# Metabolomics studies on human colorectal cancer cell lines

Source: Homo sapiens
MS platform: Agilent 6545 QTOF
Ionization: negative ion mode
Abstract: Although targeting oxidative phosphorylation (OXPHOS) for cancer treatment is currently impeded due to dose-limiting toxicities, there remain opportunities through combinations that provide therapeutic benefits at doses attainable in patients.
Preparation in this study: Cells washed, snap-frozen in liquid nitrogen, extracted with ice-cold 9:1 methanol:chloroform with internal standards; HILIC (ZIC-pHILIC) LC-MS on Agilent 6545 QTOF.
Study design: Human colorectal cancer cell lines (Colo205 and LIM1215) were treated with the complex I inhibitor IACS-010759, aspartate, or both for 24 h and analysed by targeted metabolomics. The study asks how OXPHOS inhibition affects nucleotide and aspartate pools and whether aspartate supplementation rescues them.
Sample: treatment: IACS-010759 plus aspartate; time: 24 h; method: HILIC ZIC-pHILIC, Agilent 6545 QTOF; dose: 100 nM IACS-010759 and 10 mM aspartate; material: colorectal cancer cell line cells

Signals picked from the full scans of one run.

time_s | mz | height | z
272 | 372.238 | 5.7e3 | -
272 | 259.117 | 3.2e3 | -
272 | 201.076 | 2.4e3 | -
272 | 329.116 | 2.2e3 | -
272 | 301.125 | 2.0e3 | -
272 | 243.124 | 2.0e3 | -
273 | 694.342 | 9.8e3 | 1
273 | 211.115 | 9.3e3 | -
273 | 239.092 | 5.1e3 | -
273 | 495.209 | 3.4e3 | -
273 | 850.392 | 2.2e3 | -
273 | 287.149 | 2.2e3 | -
273 | 187.061 | 2.0e3 | -
273 | 418.099 | 3.8e3 | -
273 | 196.045 | 2.2e3 | -
273 | 495.237 | 2.1e3 | -
274 | 141.924 | 2.3e3 | -
275 | 603.986 | 2.4e3 | -
277 | 767.571 | 3.4e3 | -
277 | 281.003 | 2.7e3 | -
278 | 835.569 | 3.1e3 | -
278 | 807.564 | 2.7e3 | -
280 | 243.178 | 2.8e3 | -
281 | 560.899 | 7.4e3 | -
281 | 112.028 | 2.4e3 | -
282 | 842.584 | 3.1e3 | -
283 | 842.556 | 4.1e3 | -
283 | 767.570 | 3.3e3 | -
283 | 117.911 | 2.5e3 | -
283 | 872.619 | 2.4e3 | -
283 | 495.208 | 2.1e3 | -
285 | 122.912 | 3.1e3 | -
285 | 904.551 | 2.8e3 | 1
285 | 271.139 | 2.0e3 | -
286 | 544.991 | 2.6e3 | -
286 | 120.053 | 6.1e3 | -
287 | 122.898 | 6.2e3 | -
287 | 843.557 | 2.2e3 | -
288 | 235.188 | 2.7e3 | -
288 | 845.592 | 2.1e3 | -
289 | 259.119 | 2.0e3 | -
290 | 311.187 | 2.7e3 | -
290 | 112.015 | 4.3e3 | -
290 | 785.540 | 3.2e3 | -
290 | 444.996 | 2.8e3 | -
290 | 189.034 | 2.1e3 | -
291 | 847.639 | 3.7e3 | -
291 | 250.979 | 2.5e3 | -
292 | 169.098 | 3.5e3 | -
292 | 113.060 | 2.1e3 | -
292 | 772.523 | 2.3e3 | -
293 | 394.998 | 3.3e3 | -
293 | 418.099 | 3.1e3 | -
293 | 807.576 | 2.7e3 | -
293 | 840.541 | 2.2e3 | -
293 | 843.555 | 2.0e3 | -
294 | 235.007 | 2.6e3 | -
294 | 842.582 | 2.3e3 | -
294 | 834.619 | 2.2e3 | -
294 | 173.007 | 2.1e3 | -
295 | 835.571 | 2.4e3 | -
295 | 220.083 | 2.3e3 | -
295 | 239.094 | 2.0e3 | -
296 | 844.585 | 3.2e3 | -
296 | 544.991 | 2.6e3 | -
296 | 220.065 | 4.2e3 | -
297 | 603.986 | 2.8e3 | -
297 | 834.592 | 2.1e3 | -
297 | 762.536 | 2.0e3 | -
297 | 717.525 | 2.0e3 | -
298 | 250.977 | 2.6e3 | -
298 | 701.536 | 2.4e3 | -
298 | 714.504 | 2.2e3 | -
299 | 238.129 | 3.4e3 | -
300 | 238.126 | 2.8e3 | -
300 | 701.527 | 2.0e3 | -
302 | 172.991 | 3.4e3 | -
303 | 325.204 | 2.4e3 | -
304 | 544.992 | 2.7e3 | -
304 | 188.109 | 2.4e3 | -
304 | 293.196 | 4.1e3 | -
305 | 250.979 | 2.6e3 | -
306 | 560.899 | 7.3e3 | -
306 | 766.568 | 5.5e3 | -
306 | 311.188 | 3.0e3 | -
306 | 416.112 | 2.1e3 | -
307 | 188.093 | 4.4e3 | -
307 | 139.014 | 2.1e3 | -
308 | 444.997 | 3.2e3 | -
308 | 255.252 | 2.9e3 | -
309 | 767.570 | 2.3e3 | -
309 | 247.459 | 3.6e3 | -
309 | 190.071 | 2.9e3 | -
309 | 494.995 | 2.8e3 | -
309 | 603.987 | 2.7e3 | -
310 | 166.070 | 2.3e3 | -
311 | 76.981 | 2.0e3 | -
312 | 144.045 | 2.4e3 | -
313 | 766.567 | 4.0e3 | -
314 | 847.638 | 2.6e3 | -
314 | 250.977 | 2.5e3 | -
314 | 188.052 | 2.1e3 | -
315 | 188.035 | 3.8e3 | -
315 | 120.053 | 6.2e3 | -
318 | 594.990 | 2.2e3 | -
319 | 236.111 | 4.3e3 | -
319 | 849.640 | 2.6e3 | -
320 | 342.025 | 2.9e3 | -
321 | 435.106 | 4.2e3 | -
321 | 92.025 | 2.2e3 | -
321 | 311.187 | 2.7e3 | -
322 | 199.061 | 2.0e3 | -
323 | 235.007 | 2.9e3 | -
323 | 544.993 | 2.8e3 | -
323 | 164.034 | 2.2e3 | -
324 | 196.045 | 4.3e3 | -
324 | 469.944 | 2.8e3 | -
325 | 220.083 | 2.2e3 | -
327 | 154.037 | 2.4e3 | -
330 | 603.987 | 2.5e3 | -
330 | 188.939 | 2.2e3 | -
331 | 115.076 | 2.8e3 | -
331 | 245.918 | 2.5e3 | -
332 | 190.071 | 3.7e3 | -
332 | 190.054 | 7.5e3 | -
332 | 76.981 | 2.4e3 | -
334 | 231.005 | 3.0e3 | -
334 | 494.994 | 2.8e3 | -
335 | 544.992 | 2.5e3 | -
336 | 560.900 | 5.5e3 | -
338 | 352.098 | 4.0e3 | -
338 | 766.568 | 2.8e3 | -
340 | 345.000 | 2.6e3 | -
341 | 471.965 | 3.3e3 | -
341 | 444.996 | 2.5e3 | -
343 | 253.018 | 2.2e3 | -
344 | 122.967 | 3.7e3 | -
344 | 430.973 | 2.1e3 | -
344 | 95.981 | 2.0e3 | -
344 | 436.110 | 2.3e3 | -
345 | 560.900 | 4.8e3 | -
345 | 172.958 | 3.1e3 | -
345 | 594.989 | 2.0e3 | -
346 | 247.449 | 4.2e3 | -
346 | 120.053 | 5.1e3 | -
347 | 354.052 | 3.2e3 | -
347 | 159.066 | 3.2e3 | -
347 | 250.975 | 2.7e3 | -
347 | 326.030 | 2.5e3 | -
348 | 764.518 | 2.0e3 | -
348 | 280.985 | 3.7e3 | -
351 | 146.040 | 3.4e3 | -
351 | 198.971 | 2.4e3 | -
352 | 265.149 | 2.3e3 | -
352 | 339.221 | 2.1e3 | -
355 | 444.996 | 3.3e3 | -
355 | 208.024 | 2.0e3 | -
357 | 108.997 | 2.7e3 | -
358 | 252.034 | 6.8e3 | -
358 | 233.039 | 2.3e3 | -
359 | 255.087 | 6.3e3 | -
359 | 164.035 | 3.0e3 | -
359 | 544.992 | 2.8e3 | -
359 | 220.936 | 2.3e3 | -
360 | 418.099 | 4.5e3 | -
360 | 766.567 | 3.4e3 | -
361 | 416.111 | 3.8e3 | -
361 | 253.018 | 2.4e3 | -
362 | 352.098 | 4.7e3 | -
362 | 354.074 | 2.6e3 | -
363 | 120.053 | 5.5e3 | -
363 | 876.678 | 2.2e3 | -
363 | 848.637 | 4.3e3 | -
363 | 742.568 | 2.2e3 | -
363 | 874.654 | 2.1e3 | -
364 | 560.901 | 4.5e3 | -
364 | 250.978 | 3.1e3 | -
367 | 471.967 | 3.2e3 | -
367 | 849.640 | 2.5e3 | -
367 | 265.151 | 2.0e3 | -
368 | 594.990 | 2.6e3 | -
369 | 250.980 | 2.9e3 | -
369 | 874.659 | 2.0e3 | -
369 | 111.001 | 2.9e3 | -
369 | 644.987 | 2.3e3 | -
370 | 352.097 | 5.3e3 | -
370 | 293.196 | 3.1e3 | -
371 | 494.994 | 3.3e3 | -
371 | 434.125 | 2.1e3 | -
371 | 98.956 | 2.0e3 | -
373 | 436.087 | 4.8e3 | -
373 | 189.031 | 3.2e3 | -
373 | 498.979 | 2.1e3 | -
373 | 848.635 | 4.5e3 | -
375 | 391.093 | 2.1e3 | -
375 | 844.591 | 2.0e3 | -
377 | 344.041 | 2.5e3 | -
377 | 560.900 | 4.6e3 | -
377 | 418.099 | 3.8e3 | -
377 | 594.989 | 2.7e3 | -
